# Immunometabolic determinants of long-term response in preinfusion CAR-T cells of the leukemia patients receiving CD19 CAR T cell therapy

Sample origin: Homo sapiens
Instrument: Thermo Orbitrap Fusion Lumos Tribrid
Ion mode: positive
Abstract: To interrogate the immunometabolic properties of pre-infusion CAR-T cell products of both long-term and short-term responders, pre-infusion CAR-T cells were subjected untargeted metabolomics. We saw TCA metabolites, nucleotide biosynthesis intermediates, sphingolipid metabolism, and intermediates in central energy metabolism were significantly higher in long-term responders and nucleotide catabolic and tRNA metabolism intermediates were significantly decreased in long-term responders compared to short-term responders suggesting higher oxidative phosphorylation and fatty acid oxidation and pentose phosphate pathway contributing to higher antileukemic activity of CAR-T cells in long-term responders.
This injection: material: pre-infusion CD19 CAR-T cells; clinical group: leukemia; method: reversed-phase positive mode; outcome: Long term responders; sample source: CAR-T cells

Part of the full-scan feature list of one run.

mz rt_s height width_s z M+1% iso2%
609.371 55 1.6e6 2 - - -
242.926 55 2.2e7 5 - - -
730.811 55 2.0e7 2 - - -
594.837 56 2.0e7 2 - - -
692.835 56 1.9e7 2 - - -
322.887 56 1.9e7 2 - - -
662.824 56 1.9e7 2 - - -
760.822 56 1.7e7 2 - - -
526.849 56 1.4e7 2 - - -
300.905 56 1.4e7 3 - - -
828.810 56 1.4e7 2 - - -
436.880 56 1.2e7 2 - - -
504.867 56 1.1e7 2 - - -
254.899 56 1.1e7 3 - - -
896.797 56 9.9e6 2 - - -
458.862 56 9.0e6 2 - - -
572.855 56 6.1e6 2 - - -
694.833 56 5.9e6 2 - - -
964.784 56 5.7e6 2 - - -
629.862 56 3.7e6 2 - - -
697.850 56 3.6e6 2 - - -
178.283 56 3.2e6 3 - - -
663.857 56 3.0e6 2 - - -
420.885 57 3.1e7 2 - - -
488.873 57 2.0e7 2 - - -
352.898 57 1.9e7 2 - - -
624.847 57 1.9e7 2 - - -
556.860 57 1.8e7 2 - - -
393.083 57 1.6e7 7 1 31 16
232.918 57 1.2e7 3 - - -
480.841 57 5.5e6 2 - - -
277.062 57 4.4e6 2 - - -
186.912 57 4.1e6 2 - - -
644.764 57 2.0e6 3 - - -
467.102 57 1.7e6 6 - - -
248.892 57 1.6e6 2 - - -
216.923 57 5.3e7 3 - - -
261.088 57 5.1e7 2 1 7 4
283.070 57 4.1e7 2 1 9 3
218.920 57 1.7e7 2 - - -
299.044 57 6.9e6 2 - - -
175.119 57 4.8e6 3 - - -
244.871 57 4.6e6 2 - - -
207.972 57 2.9e6 3 - - -
164.930 58 4.8e7 4 - - -
203.052 58 2.5e7 3 1 7 -
239.106 58 2.5e7 2 1 9 5
222.889 58 1.2e7 3 - - -
206.894 58 9.2e6 2 - - -
180.904 58 7.1e6 4 - - -
208.891 58 5.9e6 2 - - -
206.055 58 4.7e6 2 - - -
302.829 58 4.5e6 2 - - -
224.886 58 3.7e6 3 - - -
304.826 58 3.0e6 2 - - -
341.028 58 2.9e6 2 - - -
403.029 58 2.6e6 3 - - -
398.987 58 2.3e6 2 - - -
422.788 58 2.2e6 2 - - -
238.863 58 2.0e6 2 - - -
364.829 58 1.9e6 3 - - -
164.008 58 1.9e6 3 - - -
185.990 58 1.8e6 2 - - -
424.785 58 1.8e6 2 - - -
142.948 58 1.8e7 6 - - -
256.821 58 1.0e7 2 - - -
254.824 58 8.2e6 2 - - -
280.847 58 8.1e6 2 - - -
258.818 58 5.6e6 2 - - -
282.844 58 5.5e6 2 - - -
338.806 58 5.0e6 2 - - -
314.780 58 4.7e6 2 - - -
340.803 58 4.5e6 2 - - -
514.679 58 4.3e6 2 - - -
342.847 58 4.0e6 3 - - -
454.723 58 3.8e6 2 - - -
516.676 58 3.6e6 2 - - -
198.862 58 3.2e6 2 - - -
196.865 58 3.0e6 2 - - -
316.776 58 2.7e6 2 - - -
480.747 58 2.5e6 2 - - -
400.806 58 2.3e6 2 - - -
296.821 58 2.0e6 2 - - -
184.073 59 7.2e6 3 - - -
284.889 59 3.4e6 4 - - -
320.866 59 2.0e6 3 - - -
124.052 59 1.8e6 2 - - -
404.848 59 2.2e6 3 - - -
104.107 60 7.3e6 3 - - -
262.907 60 6.8e6 4 - - -
382.866 60 4.8e6 3 - - -
130.050 60 2.8e6 3 - - -
502.825 60 2.0e6 3 - - -
123.055 60 1.7e6 3 - - -
170.042 61 2.1e6 3 - - -
622.783 61 1.8e6 3 - - -
192.024 61 1.7e6 3 - - -
205.068 61 1.2e7 5 1 7 1
148.060 61 9.0e6 3 1 5 -
403.082 62 1.2e7 5 1 13 3
523.041 62 6.2e6 5 1 16 3
501.059 62 6.0e6 5 1 15 4
118.086 62 5.8e6 2 - - -
258.110 62 5.2e6 4 1 10 -
643.000 62 3.5e6 5 1 13 5
162.112 62 3.3e6 3 1 10 -
297.159 62 2.3e6 4 1 10 -
381.100 62 1.0e8 4 1 14 3
397.074 62 5.4e6 4 1 13 6
179.055 62 2.9e6 4 1 9 3
506.172 62 2.4e6 3 1 26 -
761.193 62 2.3e6 3 1 26 -
124.052 62 2.2e6 3 - - -
133.049 62 2.0e6 4 - - -
739.211 62 1.7e6 3 1 28 -
359.119 63 3.8e6 4 1 14 -
376.145 63 2.9e6 4 1 13 -
123.055 63 2.1e6 8 - - -
136.062 63 5.9e6 7 - - -
268.246 65 3.1e6 131 - - -
124.052 66 2.3e6 6 - - -
132.077 66 1.7e6 4 - - -
116.071 69 2.2e7 3 1 5 -
242.115 70 2.0e6 6 1 8 -
124.052 71 2.3e6 2 - - -
134.027 72 9.8e6 3 1 4 5
131.118 72 2.1e6 8 - - -
324.059 73 1.4e7 3 1 9 1
346.041 73 5.2e6 3 1 10 -
112.050 73 2.4e6 3 - - -
365.106 73 1.5e8 3 1 14 3
381.079 73 7.0e6 3 1 15 7
485.064 73 3.4e6 5 1 13 3
666.176 73 2.0e6 2 1 26 9
423.064 73 1.7e6 4 - - -
360.150 74 1.3e7 3 1 13 4
707.222 74 3.2e6 2 1 32 8
127.039 74 2.9e6 3 1 7 -
325.113 74 2.3e6 3 1 14 -
189.087 74 2.9e6 3 1 6 -
131.118 75 2.0e6 5 - - -
124.052 77 2.3e6 9 - - -
560.079 79 7.6e6 6 1 18 4
582.061 79 2.6e6 6 1 17 5
131.118 82 2.0e6 5 - - -
124.052 84 2.6e6 5 - - -
123.055 84 2.1e6 16 - - -
131.118 85 2.0e6 3 - - -
152.057 86 1.9e7 3 1 5 -
174.039 86 2.5e6 3 1 4 -
136.062 87 6.5e6 25 - - -
325.043 87 6.1e6 4 1 10 -
347.025 87 4.9e6 4 1 9 -
124.052 87 2.5e6 2 - - -
277.103 88 2.3e6 3 1 12 -
244.093 89 3.1e6 4 1 9 -
124.052 89 2.2e6 4 - - -
126.136 90 3.0e8 2 1 6 1
112.050 90 4.3e6 4 1 5 -
266.075 90 2.7e6 3 1 8 -
191.049 90 9.1e6 4 1 7 6
125.130 90 5.6e6 3 - - -
148.118 90 2.4e6 4 - - -
118.086 91 4.9e6 4 1 6 -
370.052 92 6.3e6 3 1 9 -
348.070 93 9.7e7 3 1 11 2
136.062 93 9.3e6 33 1 5 -
131.118 93 2.3e6 10 - - -
113.034 93 2.0e6 2 - - -
364.065 94 1.4e7 4 1 13 2
192.159 94 8.3e6 3 1 9 -
204.123 94 7.8e6 3 1 10 -
349.054 94 3.2e6 4 1 7 -
152.057 94 2.1e6 4 - - -
308.091 94 1.2e7 3 1 10 4
137.046 95 5.3e7 4 1 5 -
150.058 95 2.0e6 3 1 7 -
295.066 95 1.8e6 4 1 11 -
159.028 96 5.8e6 5 1 6 -
123.055 97 1.3e7 6 1 7 -
124.052 97 2.5e6 10 - - -
158.961 99 1.8e6 10 - - -
141.959 99 2.0e6 68 - - -
131.118 102 2.3e6 8 - - -
118.086 104 2.1e6 14 - - -
219.041 105 2.2e7 6 1 7 2
214.086 105 9.0e6 6 1 7 2
131.118 105 2.1e6 10 - - -
446.023 105 1.7e6 6 - - -
124.052 105 2.5e6 6 - - -
131.118 114 2.0e6 4 - - -
308.091 116 3.3e6 6 1 11 4
123.055 120 1.2e7 7 1 7 -
131.118 120 2.4e6 5 - - -
159.028 121 2.3e6 7 - - -
137.046 121 2.5e7 7 1 6 -
124.052 123 2.8e6 17 - - -
131.118 125 2.0e6 6 - - -
219.041 125 1.6e7 5 1 7 2
214.086 125 7.0e6 6 1 8 2
130.050 134 3.0e6 6 - - -
136.062 135 6.1e6 60 - - -
131.118 135 2.1e6 8 - - -
118.086 135 2.0e6 14 - - -
445.120 137 2.4e6 182 - - -
225.061 149 1.8e6 134 - - -
131.118 150 2.2e6 24 - - -
124.052 152 2.8e6 35 - - -
118.086 156 1.8e6 16 - - -
283.058 161 2.6e6 8 1 8 3
104.042 161 2.3e6 3 1 4 -
105.048 161 2.2e6 4 - - -
104.042 164 2.1e6 5 - - -
182.081 165 3.0e6 14 1 16 -
131.118 167 2.2e6 19 - - -
225.043 171 2.5e6 132 - - -
113.034 171 2.0e6 17 1 8 -
124.052 178 2.7e6 33 1 8 -
118.086 182 1.8e6 21 - - -
131.118 184 2.2e6 8 - - -
371.101 187 6.9e7 181 - - -
223.064 187 1.8e7 134 - - -
281.051 187 2.9e6 134 - - -
245.230 187 1.9e6 132 - - -
299.062 188 6.0e6 134 - - -
132.102 189 3.2e6 9 1 7 -
131.118 189 2.1e6 3 - - -
152.071 193 2.0e6 7 1 9 -
188.092 194 6.4e7 7 1 9 1
170.081 194 1.0e7 7 1 10 -
210.074 194 7.5e6 7 1 8 -
375.176 194 4.0e6 5 1 18 3
397.158 194 3.5e6 5 1 17 4
224.063 194 2.3e6 133 - - -
131.118 194 2.1e6 6 - - -
124.052 197 2.7e6 6 - - -
118.086 202 1.8e6 8 - - -
131.118 205 2.1e6 11 - - -
132.102 205 5.5e6 8 1 7 -
373.099 210 1.4e7 181 1 23 -
356.070 210 7.1e6 181 - - -
357.067 210 4.1e6 181 - - -
118.086 212 1.9e6 8 - - -
131.118 214 2.1e6 20 - - -
118.086 215 2.0e6 5 - - -
118.086 220 2.1e6 12 - - -
372.102 222 2.5e7 180 - - -
136.062 226 5.8e6 37 - - -
297.083 228 9.2e6 134 1 20 13
355.070 232 2.4e7 181 - - -
118.086 232 2.2e6 6 - - -
137.046 238 1.3e8 2 1 5 -
152.057 238 2.0e7 2 1 5 -
269.088 238 1.7e7 2 1 10 1
537.169 238 1.6e7 2 1 27 -
284.099 238 1.4e7 2 1 10 -
559.151 238 6.5e6 2 - - -
291.070 238 4.6e6 5 1 11 -
268.104 238 3.5e6 2 1 10 -
552.180 238 2.6e6 2 1 24 -
138.043 238 1.9e6 2 - - -
194.118 238 1.7e6 2 - - -
167.163 238 3.6e7 2 1 8 -
380.112 238 5.5e6 3 1 15 4
159.113 241 1.9e6 261 - - -
131.118 241 1.9e6 36 - - -
123.055 243 2.4e6 9 - - -
124.052 243 2.9e6 47 - - -
122.096 245 7.7e7 5 1 0 -
123.100 246 7.1e6 5 1 5 -
119.068 251 5.0e6 3 1 10 11
120.081 251 4.5e6 3 - - -
189.072 251 2.0e6 3 - - -
167.090 252 7.7e8 3 1 9 -
121.084 252 4.9e8 3 1 0 -
122.087 252 4.0e7 3 1 3 -
104.057 252 2.9e7 3 1 8 -
166.087 252 1.6e7 3 - - -
150.063 252 7.9e6 3 1 9 -
118.065 252 4.8e6 3 - - -
168.086 252 3.0e6 3 - - -
537.202 252 2.0e6 3 - - -
120.076 252 1.7e6 3 - - -
371.119 252 1.7e6 3 - - -
124.052 254 2.5e6 6 1 7 -
123.055 254 1.9e6 34 1 10 10
195.123 256 1.9e6 5 - - -
136.062 258 4.3e6 14 - - -
709.936 266 7.9e7 3 1 2 1
710.078 266 7.4e7 3 1 1 -
709.793 266 5.7e7 3 1 8 1
828.090 266 5.5e7 3 1 4 -
710.221 266 5.3e7 3 1 1 2
621.319 266 3.8e7 3 - - -
827.923 266 3.8e7 3 3 117 -
621.444 266 3.8e7 3 - - -
710.364 266 3.5e7 3 - - -
828.424 266 3.4e7 3 1 1 -
621.570 266 2.7e7 3 - - -
621.194 266 2.5e7 3 2 62 -
709.650 266 2.3e7 3 1 34 -
993.706 266 1.9e7 3 1 3 -
993.506 266 1.9e7 3 1 12 -
710.507 266 1.8e7 3 - - -
993.906 266 1.3e7 3 1 3 -
827.756 266 1.2e7 3 - - -
828.758 266 1.2e7 3 - - -
993.305 266 1.2e7 3 1 37 -
1241.630 266 1.1e7 3 1 25 -
621.069 266 1.1e7 3 1 19 2
1241.379 266 8.5e6 3 2 136 -
1242.130 266 8.2e6 3 1 7 -
621.820 266 7.5e6 3 - - -
994.107 266 6.8e6 3 - - -
621.945 266 4.7e6 3 - - -
993.105 266 4.6e6 3 - - -
1241.128 266 3.3e6 3 - - -
715.795 267 7.9e6 4 - - -
715.939 267 7.1e6 3 - - -
716.082 267 6.1e6 3 - - -
715.652 267 4.8e6 3 1 12 -
834.927 267 4.7e6 3 1 7 -
626.572 267 4.4e6 3 - - -
626.447 267 3.6e6 4 - - -
715.508 267 3.1e6 3 1 24 -
626.698 267 3.0e6 3 - - -
835.261 267 3.0e6 4 - - -
716.225 267 3.0e6 4 - - -
626.322 267 2.9e6 3 2 91 -
834.760 267 2.5e6 4 3 158 -
1001.910 267 2.0e6 4 - - -
716.368 267 1.7e6 3 - - -
706.227 270 1.7e7 3 - - -
706.370 270 1.3e7 3 - - -
618.199 270 9.4e6 3 - - -
617.824 270 8.3e6 3 2 58 -
823.930 270 7.1e6 3 - - -
705.797 270 5.1e6 4 1 42 -
988.113 270 4.8e6 3 1 11 -
706.656 270 4.3e6 3 - - -
343.110 270 4.1e6 4 - - -
329.122 270 3.2e6 3 - - -
823.262 270 3.0e6 3 1 70 -
618.450 270 2.6e6 2 - - -
358.075 270 2.5e6 3 - - -
988.714 270 2.4e6 3 - - -
706.084 270 1.7e7 3 1 3 -
705.941 270 1.2e7 3 1 5 -
617.949 270 1.2e7 3 - - -
618.074 270 1.0e7 3 - - -
823.596 270 9.7e6 3 2 50 -
823.429 270 7.5e6 3 3 140 -
706.513 270 6.7e6 3 - - -
988.314 270 5.8e6 3 - - -
987.912 270 3.8e6 3 1 35 -
988.514 270 3.5e6 3 - - -
1234.888 270 2.8e6 4 1 25 -
617.698 270 2.7e6 4 1 18 -
349.128 270 2.4e6 4 - - -
1234.638 270 2.1e6 4 2 140 -
1235.389 270 2.1e6 4 - - -
549.400 270 2.0e6 3 - - -
197.049 270 1.9e6 4 - - -
987.712 270 1.7e6 2 - - -
549.511 270 1.7e6 3 - - -
188.071 271 1.1e7 3 1 12 -
205.097 271 6.0e6 3 1 14 -
711.944 271 1.8e6 4 - - -
208.116 275 5.3e7 4 1 10 -
713.364 276 2.7e6 7 - - -
713.650 276 1.9e6 6 - - -
713.220 276 1.9e6 7 1 10 -
713.507 276 2.2e6 7 - - -
832.089 276 2.2e6 8 - - -
122.096 279 2.0e6 16 - - -
130.159 287 5.7e6 5 1 9 -
114.091 289 6.9e6 3 1 7 -
136.062 290 4.1e6 29 - - -
122.096 290 1.9e6 11 - - -
388.254 290 1.7e6 3 1 16 -
138.091 299 1.7e6 7 1 8 -
123.055 302 1.7e6 151 - - -
124.052 303 1.9e6 29 - - -
240.181 312 2.8e6 3 1 11 -
218.211 313 4.0e6 3 1 12 -
779.610 314 2.6e6 4 - - -
714.644 314 2.6e6 3 - - -
779.701 314 2.3e6 4 - - -
779.793 314 1.7e6 4 - - -
779.519 315 2.2e6 4 - - -
714.727 315 2.1e6 4 - - -
779.428 315 1.8e6 4 - - -
857.370 315 1.8e6 3 - - -
136.062 329 3.6e6 15 - - -
124.052 335 1.7e6 8 - - -
247.108 341 4.3e6 3 1 14 -
136.062 343 3.5e6 12 - - -
136.062 358 3.3e6 7 - - -
163.133 359 3.5e6 3 1 9 -
185.115 359 2.2e6 3 1 7 -
